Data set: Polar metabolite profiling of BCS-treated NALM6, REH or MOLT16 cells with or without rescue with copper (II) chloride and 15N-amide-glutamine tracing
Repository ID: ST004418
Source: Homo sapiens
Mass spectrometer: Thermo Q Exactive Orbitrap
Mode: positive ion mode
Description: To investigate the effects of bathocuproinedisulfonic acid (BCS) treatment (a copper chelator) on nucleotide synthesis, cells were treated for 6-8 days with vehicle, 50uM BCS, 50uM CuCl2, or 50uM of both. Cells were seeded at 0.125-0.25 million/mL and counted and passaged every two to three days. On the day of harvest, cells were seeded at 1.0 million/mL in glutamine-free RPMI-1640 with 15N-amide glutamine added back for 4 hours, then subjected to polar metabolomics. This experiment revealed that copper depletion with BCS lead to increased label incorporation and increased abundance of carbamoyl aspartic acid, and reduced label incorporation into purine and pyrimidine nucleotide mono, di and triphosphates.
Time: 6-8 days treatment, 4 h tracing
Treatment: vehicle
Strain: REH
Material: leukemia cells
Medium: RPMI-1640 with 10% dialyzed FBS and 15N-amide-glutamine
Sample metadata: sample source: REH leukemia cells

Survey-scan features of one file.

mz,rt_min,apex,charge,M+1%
196.043,3.93,2.0e5,-,-
260.076,3.93,8.5e4,-,-
157.109,3.93,7.0e4,-,-
449.968,3.95,3.6e5,1,22
150.113,3.95,2.5e5,-,-
270.315,3.95,1.3e5,-,-
123.079,3.98,8.8e5,-,-
258.107,3.98,4.5e5,-,-
99.079,3.98,4.1e5,-,-
98.048,3.98,1.4e5,-,-
513.020,3.98,1.3e5,-,-
844.942,3.98,1.1e5,-,-
255.097,3.98,1.0e5,-,-
327.007,3.98,1.0e5,-,-
90.547,3.98,7.2e4,-,-
143.082,4.00,8.4e5,-,-
73.076,4.00,6.9e5,-,-
102.066,4.00,3.5e5,-,-
157.061,4.00,1.9e5,-,-
191.093,4.00,1.7e5,-,-
100.051,4.00,1.5e5,-,-
154.061,4.00,1.4e5,-,-
218.103,4.00,1.4e5,-,-
199.119,4.00,1.3e5,-,-
232.119,4.00,1.2e5,-,-
184.108,4.00,1.2e5,-,-
169.072,4.00,1.1e5,-,-
150.066,4.00,1.1e5,-,-
90.055,4.00,1.1e5,-,-
181.072,4.00,1.1e5,-,-
219.135,4.00,1.0e5,-,-
222.098,4.00,1.0e5,-,-
164.101,4.00,7.3e4,-,-
164.144,4.00,7.1e4,-,-
336.108,4.03,1.8e5,-,-
111.493,4.03,1.2e5,-,-
219.057,4.03,1.1e5,-,-
276.195,4.03,1.1e5,-,-
412.935,4.05,2.0e5,-,-
288.070,4.05,1.4e5,-,-
90.108,4.05,1.0e5,-,-
199.145,4.10,9.8e4,-,-
313.142,4.10,9.4e4,-,-
162.076,4.12,2.9e5,-,-
303.070,4.12,1.5e5,-,-
112.039,4.12,1.3e5,-,-
167.154,4.12,1.2e5,-,-
492.985,4.12,9.1e4,-,-
178.098,4.12,7.8e4,-,-
309.100,4.12,7.8e4,-,-
764.968,4.12,7.5e4,-,-
446.028,4.15,1.1e5,-,-
449.030,4.15,9.6e4,-,-
90.547,4.15,8.5e4,-,-
130.050,4.17,2.4e5,-,-
90.108,4.17,1.4e5,-,-
445.726,4.17,1.3e5,2,72
266.058,4.17,1.0e5,-,-
137.059,4.20,6.0e5,1,11
75.055,4.20,1.0e5,-,-
116.071,4.20,7.7e4,-,-
212.038,4.22,1.5e5,-,-
100.051,4.22,7.8e4,-,-
428.950,4.25,1.3e5,-,-
832.582,4.25,9.6e4,-,-
268.074,4.25,9.4e4,-,-
341.035,4.25,8.9e4,-,-
772.578,4.25,7.9e4,-,-
270.053,4.25,7.5e4,-,-
211.119,4.25,7.1e4,-,-
155.045,4.27,1.2e5,-,-
326.090,4.27,6.8e4,-,-
157.097,4.29,1.7e5,-,-
704.574,4.29,1.0e5,-,-
177.077,4.29,8.9e4,-,-
116.082,4.29,8.4e4,-,-
187.072,4.29,7.8e4,-,-
135.055,4.29,7.7e4,-,-
177.066,4.29,7.3e4,-,-
286.091,4.32,1.3e5,-,-
260.076,4.32,1.1e5,-,-
164.144,4.32,7.8e4,-,-
455.032,4.34,6.9e5,1,15
227.048,4.34,3.8e5,-,-
362.973,4.34,3.5e5,-,-
406.015,4.34,2.7e5,-,-
424.026,4.34,2.4e5,-,-
377.983,4.34,2.2e5,-,-
181.991,4.34,2.0e5,-,-
426.005,4.34,1.7e5,-,-
452.021,4.34,1.6e5,-,-
156.066,4.34,1.5e5,-,-
396.960,4.34,1.5e5,-,-
287.015,4.34,1.4e5,-,-
459.028,4.34,1.4e5,-,-
272.999,4.34,1.3e5,-,-
355.004,4.34,1.2e5,-,-
298.048,4.34,1.1e5,-,-
668.971,4.34,1.1e5,-,-
225.033,4.34,1.1e5,-,-
382.015,4.34,1.0e5,-,-
406.999,4.34,9.7e4,-,-
266.022,4.34,8.9e4,-,-
257.039,4.34,8.1e4,-,-
445.732,4.34,8.0e4,-,-
403.118,4.34,6.7e4,-,-
442.036,4.37,2.8e5,-,-
219.142,4.37,1.8e5,-,-
282.053,4.37,1.8e5,-,-
209.056,4.37,1.7e5,-,-
179.082,4.37,1.5e5,-,-
281.098,4.37,1.1e5,-,-
439.037,4.37,8.5e4,-,-
180.066,4.37,8.4e4,-,-
72.044,4.37,7.8e4,-,-
138.092,4.37,7.6e4,-,-
518.044,4.37,7.0e4,-,-
736.572,4.37,6.9e4,-,-
414.226,4.39,1.2e5,-,-
636.997,4.39,9.0e4,-,-
211.072,4.39,9.0e4,-,-
90.547,4.39,8.6e4,-,-
247.087,4.39,7.0e4,-,-
259.092,4.41,9.3e4,-,-
327.007,4.41,7.4e4,-,-
295.048,4.46,1.1e5,-,-
283.092,4.46,1.1e5,-,-
413.786,4.46,9.2e4,-,-
243.043,4.46,8.0e4,-,-
169.072,4.46,6.5e4,-,-
89.997,4.49,7.7e5,-,-
446.002,4.49,1.9e5,-,-
245.095,4.54,1.3e5,-,-
241.154,4.54,1.3e5,-,-
127.039,4.54,1.0e5,-,-
102.128,4.54,8.5e4,-,-
347.107,4.54,7.8e4,-,-
403.004,4.54,6.9e4,-,-
214.180,4.54,6.8e4,-,-
118.088,4.56,1.0e5,-,-
128.034,4.56,9.0e4,-,-
818.926,4.56,8.2e4,-,-
119.082,4.58,2.4e5,-,-
124.082,4.58,2.0e5,-,-
290.240,4.58,1.2e5,-,-
127.106,4.58,6.6e4,-,-
334.112,4.58,6.5e4,-,-
125.084,4.61,5.7e5,-,-
100.063,4.61,5.4e5,-,-
124.092,4.61,3.8e5,-,-
124.051,4.61,2.7e5,-,-
124.091,4.61,2.4e5,-,-
111.067,4.61,1.8e5,-,-
278.086,4.61,1.2e5,-,-
124.124,4.61,1.1e5,-,-
124.093,4.61,1.1e5,-,-
84.044,4.61,1.1e5,-,-
126.094,4.61,9.5e4,-,-
97.064,4.61,8.8e4,-,-
120.056,4.61,7.7e4,-,-
281.139,4.61,7.5e4,-,-
537.193,4.61,6.4e4,-,-
163.050,4.63,6.6e4,-,-
122.006,4.66,9.1e4,-,-
492.985,4.66,8.5e4,-,-
150.001,4.68,9.7e4,-,-
336.108,4.68,6.8e4,-,-
152.017,4.68,6.7e4,-,-
380.983,4.70,7.4e5,1,18
455.032,4.70,7.0e5,1,14
367.004,4.70,6.3e5,-,-
406.015,4.70,5.2e5,-,-
362.973,4.70,4.5e5,-,-
398.009,4.70,4.2e5,-,-
184.006,4.70,4.2e5,-,-
382.999,4.70,3.9e5,-,-
153.042,4.70,3.1e5,-,-
581.009,4.70,2.8e5,-,-
429.015,4.70,2.6e5,-,-
459.027,4.70,2.5e5,-,-
628.992,4.70,2.3e5,-,-
566.993,4.70,2.1e5,-,-
346.977,4.70,1.8e5,-,-
382.015,4.70,1.7e5,-,-
426.005,4.70,1.6e5,-,-
302.988,4.70,1.6e5,-,-
348.993,4.70,1.6e5,-,-
140.017,4.70,1.5e5,-,-
165.996,4.70,1.3e5,-,-
320.998,4.70,1.2e5,-,-
401.984,4.70,1.1e5,-,-
569.009,4.70,1.1e5,-,-
257.022,4.70,8.6e4,-,-
220.082,4.70,8.5e4,-,-
422.010,4.70,8.0e4,-,-
136.076,4.70,6.6e4,-,-
612.996,4.73,3.0e5,-,-
200.002,4.73,1.5e5,-,-
610.980,4.73,1.4e5,-,-
256.175,4.73,8.2e4,-,-
152.034,4.73,8.1e4,-,-
90.547,4.75,1.0e5,-,-
636.996,4.75,9.6e4,-,-
604.057,4.75,8.9e4,-,-
111.081,4.78,1.8e5,-,-
128.034,4.78,7.0e4,-,-
228.232,4.78,7.0e4,-,-
271.094,4.78,6.6e4,-,-
201.087,4.80,3.5e5,-,-
103.054,4.80,9.2e4,-,-
178.159,4.80,7.1e4,-,-
482.051,4.83,4.8e5,-,-
118.065,4.83,2.0e5,-,-
187.181,4.83,9.8e4,-,-
128.101,4.85,7.3e5,-,-
414.220,4.85,9.7e4,-,-
733.000,4.85,9.4e4,-,-
172.142,4.85,8.6e4,-,-
328.109,4.85,6.4e4,-,-
97.076,4.87,7.1e5,-,-
221.113,4.87,7.0e5,-,-
241.064,4.87,6.2e5,-,-
73.076,4.87,5.9e5,-,-
155.093,4.87,5.1e5,-,-
136.087,4.87,5.0e5,-,-
127.087,4.87,4.5e5,-,-
379.971,4.87,3.3e5,-,-
181.109,4.87,2.7e5,-,-
117.066,4.87,2.6e5,-,-
191.093,4.87,2.4e5,-,-
182.093,4.87,2.2e5,-,-
124.051,4.87,2.1e5,-,-
144.077,4.87,1.7e5,-,-
158.093,4.87,1.5e5,-,-
116.082,4.87,1.5e5,-,-
326.090,4.87,1.5e5,-,-
206.104,4.87,1.4e5,-,-
127.098,4.87,1.4e5,-,-
307.048,4.87,1.3e5,-,-
572.084,4.87,1.2e5,-,-
183.124,4.87,1.2e5,-,-
453.016,4.87,1.1e5,-,-
156.113,4.87,1.1e5,-,-
202.017,4.87,1.0e5,-,-
175.116,4.87,9.7e4,-,-
409.015,4.87,9.5e4,-,-
368.008,4.87,9.4e4,-,-
100.087,4.87,9.3e4,-,-
170.118,4.87,8.6e4,-,-
287.086,4.87,8.3e4,-,-
72.044,4.87,7.9e4,-,-
132.066,4.87,7.5e4,-,-
195.077,4.90,5.1e5,-,-
285.072,4.90,4.4e5,-,-
124.092,4.90,2.6e5,-,-
211.054,4.90,2.4e5,-,-
111.081,4.90,2.1e5,-,-
483.043,4.90,1.9e5,-,-
180.125,4.90,8.0e4,-,-
171.124,4.90,6.6e4,-,-
123.079,4.92,6.1e5,-,-
144.982,4.92,5.2e5,-,-
100.063,4.92,3.6e5,-,-
152.108,4.92,1.1e5,-,-
131.049,4.92,1.0e5,-,-
194.140,4.92,9.3e4,-,-
178.118,4.92,8.5e4,-,-
435.938,4.92,7.7e4,-,-
198.149,4.92,6.8e4,-,-
169.145,4.92,6.8e4,-,-
818.928,4.92,6.6e4,-,-
270.090,4.95,2.6e5,-,-
124.082,4.95,1.9e5,-,-
124.094,4.95,9.5e4,-,-
152.118,4.95,9.5e4,-,-
167.155,4.95,9.3e4,-,-
562.056,4.97,1.0e5,-,-
290.086,4.97,7.0e4,-,-
396.978,4.99,1.7e5,-,-
414.234,4.99,1.3e5,-,-
544.034,5.02,1.6e5,-,-
103.039,5.02,7.8e4,-,-
140.034,5.02,7.4e4,-,-
418.007,5.04,2.3e5,-,-
183.077,5.04,9.1e4,-,-
122.097,5.07,7.0e5,-,-
319.019,5.07,6.4e5,1,17
154.098,5.07,5.7e5,-,-
128.118,5.07,4.9e5,-,-
156.077,5.07,4.4e5,-,-
204.087,5.07,4.3e5,-,-
170.093,5.07,4.1e5,-,-
127.087,5.07,4.1e5,-,-
131.082,5.07,3.8e5,-,-
172.061,5.07,3.3e5,-,-
89.995,5.07,3.3e5,-,-
149.060,5.07,3.0e5,-,-
393.287,5.07,3.0e5,-,-
139.098,5.07,2.9e5,-,-
186.076,5.07,2.9e5,-,-
193.109,5.07,2.9e5,-,-
194.104,5.07,2.8e5,-,-
102.066,5.07,2.8e5,-,-
169.109,5.07,2.7e5,-,-
123.067,5.07,2.5e5,-,-
168.113,5.07,2.4e5,-,-
232.154,5.07,2.4e5,-,-
145.097,5.07,2.2e5,-,-
168.077,5.07,2.2e5,-,-
127.050,5.07,2.1e5,-,-
339.025,5.07,2.1e5,-,-
134.071,5.07,2.0e5,-,-
164.082,5.07,2.0e5,-,-
206.104,5.07,1.9e5,-,-
209.103,5.07,1.8e5,-,-
135.067,5.07,1.6e5,-,-
208.119,5.07,1.6e5,-,-
144.113,5.07,1.4e5,-,-
194.093,5.07,1.3e5,-,-
171.088,5.07,1.2e5,-,-
187.072,5.07,1.2e5,-,-
114.103,5.07,1.1e5,-,-
169.072,5.07,1.1e5,-,-
245.193,5.07,1.1e5,-,-
188.093,5.07,1.1e5,-,-
189.114,5.07,1.1e5,-,-
159.077,5.07,1.0e5,-,-
217.119,5.07,9.9e4,-,-
216.087,5.07,9.4e4,-,-
313.142,5.07,8.7e4,-,-
362.156,5.07,8.5e4,-,-
116.071,5.07,8.5e4,-,-
165.066,5.07,7.7e4,-,-
569.009,5.07,7.3e4,-,-
784.578,5.07,7.1e4,-,-
214.180,5.07,6.9e4,-,-
254.107,5.07,6.8e4,-,-
242.175,5.07,6.7e4,-,-
270.054,5.09,9.4e4,-,-
304.050,5.09,9.0e4,-,-
467.032,5.09,8.6e4,-,-
394.014,5.12,1.4e5,-,-
182.045,5.14,1.8e5,-,-
636.997,5.14,7.3e4,-,-
202.071,5.16,5.9e5,1,11
279.092,5.16,7.4e4,-,-
413.780,5.19,1.9e5,-,-
214.071,5.19,1.4e5,-,-
90.547,5.19,1.2e5,-,-
415.037,5.19,1.1e5,-,-
111.081,5.19,9.0e4,-,-
221.113,5.21,3.2e5,-,-
266.022,5.21,8.3e4,-,-
232.081,5.24,2.4e5,-,-
154.061,5.26,9.2e4,-,-
202.017,5.26,8.7e4,-,-
363.046,5.26,8.1e4,-,-
414.066,5.26,7.2e4,-,-
284.033,5.26,6.5e4,-,-
129.066,5.29,4.9e5,-,-
111.055,5.29,4.6e5,-,-
225.069,5.29,1.6e5,-,-
144.102,5.29,1.4e5,-,-
483.044,5.29,6.7e4,-,-
148.061,5.31,8.1e5,-,-
338.034,5.31,2.8e5,-,-
413.959,5.31,1.7e5,-,-
269.058,5.31,9.0e4,-,-
161.092,5.31,7.6e4,-,-
479.033,5.33,1.4e5,-,-
809.895,5.33,1.2e5,-,-
395.969,5.33,6.6e4,-,-
136.087,5.36,4.1e5,-,-
294.053,5.36,3.1e5,-,-
791.962,5.36,2.0e5,-,-
267.043,5.36,1.7e5,-,-
295.048,5.36,1.5e5,-,-
257.022,5.36,1.0e5,-,-
334.059,5.36,1.0e5,-,-
130.061,5.36,9.7e4,-,-
569.008,5.36,9.0e4,-,-
178.098,5.36,8.1e4,-,-
308.069,5.36,8.0e4,-,-
100.087,5.36,6.4e4,-,-
123.079,5.38,8.3e5,-,-
100.063,5.38,4.7e5,-,-
99.079,5.38,4.6e5,-,-
125.084,5.38,4.0e5,-,-
124.092,5.38,3.5e5,-,-
139.074,5.38,3.0e5,-,-
206.066,5.38,1.6e5,-,-
127.061,5.38,1.4e5,-,-
124.123,5.38,1.4e5,-,-
380.963,5.41,1.7e5,-,-
89.995,5.43,4.2e5,-,-
535.092,5.43,1.4e5,-,-
430.000,5.43,1.2e5,-,-
628.991,5.43,1.0e5,-,-
320.998,5.43,8.5e4,-,-
188.056,5.43,8.5e4,-,-
